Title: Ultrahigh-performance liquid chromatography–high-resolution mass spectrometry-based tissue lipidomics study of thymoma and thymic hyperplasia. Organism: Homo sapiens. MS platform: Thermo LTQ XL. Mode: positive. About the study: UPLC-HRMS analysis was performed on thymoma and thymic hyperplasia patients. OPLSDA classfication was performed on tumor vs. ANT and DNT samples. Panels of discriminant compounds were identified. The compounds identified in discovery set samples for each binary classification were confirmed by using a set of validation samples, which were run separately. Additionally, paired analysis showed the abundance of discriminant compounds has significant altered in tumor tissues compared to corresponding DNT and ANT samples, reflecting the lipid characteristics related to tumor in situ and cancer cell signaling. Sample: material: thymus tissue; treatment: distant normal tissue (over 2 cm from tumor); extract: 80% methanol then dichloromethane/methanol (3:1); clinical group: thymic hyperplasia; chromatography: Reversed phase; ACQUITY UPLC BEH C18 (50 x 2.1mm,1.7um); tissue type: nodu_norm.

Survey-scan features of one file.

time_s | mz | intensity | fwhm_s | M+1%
72 | 140.890 | 3.9e3 | 7 | -
72 | 472.215 | 3.8e3 | 7 | -
72 | 572.441 | 3.6e3 | 10 | -
72 | 434.359 | 3.3e3 | 9 | -
72 | 439.426 | 3.2e3 | 8 | -
72 | 286.238 | 3.1e3 | 41 | -
73 | 364.342 | 2.0e4 | 8 | 16
73 | 386.326 | 1.9e4 | 7 | -
73 | 532.227 | 1.3e4 | 13 | 25
73 | 424.282 | 1.3e4 | 8 | -
73 | 433.284 | 1.0e4 | 6 | 25
73 | 564.538 | 1.0e4 | 6 | -
73 | 912.796 | 7.4e3 | 8 | -
73 | 218.139 | 7.0e3 | 53 | -
73 | 723.660 | 6.8e3 | 9 | -
73 | 367.234 | 6.3e3 | 13 | -
73 | 524.370 | 5.1e3 | 9 | -
73 | 589.565 | 5.0e3 | 11 | -
73 | 341.397 | 4.5e3 | 14 | -
73 | 563.491 | 4.0e3 | 7 | -
73 | 355.368 | 3.6e3 | 15 | -
73 | 198.193 | 3.4e3 | 16 | -
73 | 814.502 | 3.2e3 | 5 | -
73 | 466.234 | 3.1e3 | 7 | -
73 | 151.061 | 2.9e3 | 42 | -
73 | 230.248 | 2.9e3 | 10 | -
73 | 200.139 | 2.9e3 | 10 | -
73 | 650.550 | 2.8e3 | 9 | -
74 | 422.303 | 3.7e4 | 26 | -
74 | 688.369 | 2.1e4 | 7 | 51
74 | 444.362 | 1.4e4 | 11 | -
74 | 173.133 | 8.5e3 | 6 | -
74 | 200.145 | 7.6e3 | 8 | -
74 | 308.295 | 7.2e3 | 10 | -
74 | 398.248 | 6.1e3 | 13 | -
74 | 338.334 | 5.6e3 | 20 | -
74 | 682.516 | 5.0e3 | 6 | -
74 | 744.509 | 4.9e3 | 14 | 81
74 | 587.385 | 4.7e3 | 10 | -
74 | 455.268 | 4.5e3 | 6 | -
74 | 384.376 | 3.4e3 | 15 | -
74 | 186.149 | 3.0e3 | 54 | -
75 | 122.125 | 8.8e3 | 33 | -
75 | 430.310 | 6.0e3 | 10 | -
75 | 429.344 | 5.3e3 | 16 | -
75 | 366.409 | 4.9e3 | 7 | -
75 | 491.339 | 4.4e3 | 5 | -
75 | 117.102 | 3.4e3 | 37 | -
75 | 384.381 | 3.3e3 | 7 | -
75 | 172.076 | 3.1e3 | 17 | -
76 | 296.295 | 1.9e4 | 11 | 18
76 | 602.462 | 6.0e3 | 7 | -
76 | 610.460 | 5.0e3 | 16 | -
76 | 320.316 | 3.9e3 | 8 | -
76 | 538.445 | 3.5e3 | 5 | -
76 | 265.144 | 2.8e3 | 47 | -
76 | 722.496 | 2.7e3 | 12 | 107
77 | 122.096 | 2.0e4 | 184 | -
77 | 338.330 | 8.1e3 | 5 | -
77 | 384.323 | 4.6e3 | 24 | -
77 | 445.366 | 4.1e3 | 29 | -
77 | 631.609 | 3.3e3 | 8 | -
77 | 519.370 | 3.1e3 | 5 | -
78 | 334.310 | 1.4e4 | 10 | -
78 | 704.597 | 4.2e3 | 6 | -
78 | 813.570 | 3.7e3 | 5 | -
79 | 316.309 | 4.0e4 | 10 | 26
79 | 628.193 | 8.6e3 | 6 | 31
79 | 474.312 | 5.6e3 | 6 | -
79 | 133.105 | 3.1e3 | 15 | -
80 | 394.368 | 2.3e4 | 11 | 24
80 | 356.279 | 1.1e4 | 7 | -
80 | 608.538 | 7.2e3 | 7 | 48
80 | 310.311 | 6.7e3 | 12 | -
80 | 157.134 | 4.7e3 | 8 | -
80 | 502.343 | 4.3e3 | 6 | -
80 | 792.058 | 3.1e3 | 12 | -
81 | 198.275 | 9.8e3 | 12 | -
81 | 200.146 | 5.3e3 | 3 | -
81 | 429.340 | 4.0e3 | 8 | -
81 | 344.228 | 3.3e3 | 25 | -
81 | 615.581 | 2.8e3 | 8 | -
82 | 426.466 | 2.3e4 | 6 | 24
82 | 467.456 | 1.4e4 | 7 | 34
82 | 286.253 | 5.6e3 | 9 | -
83 | 747.533 | 5.8e3 | 7 | 70
83 | 446.374 | 4.9e3 | 14 | -
83 | 409.330 | 3.4e3 | 6 | -
83 | 770.048 | 3.0e3 | 11 | -
84 | 469.284 | 4.7e3 | 12 | -
84 | 730.612 | 3.4e3 | 10 | 55
84 | 317.313 | 3.2e3 | 8 | -
85 | 111.091 | 4.7e4 | 237 | -
85 | 725.519 | 7.0e3 | 6 | 60
85 | 703.506 | 5.6e3 | 10 | 85
85 | 343.368 | 3.3e3 | 9 | -
86 | 104.107 | 2.7e4 | 321 | -
86 | 457.435 | 9.7e3 | 18 | 30
86 | 152.071 | 6.6e3 | 18 | -
86 | 141.113 | 4.4e3 | 13 | -
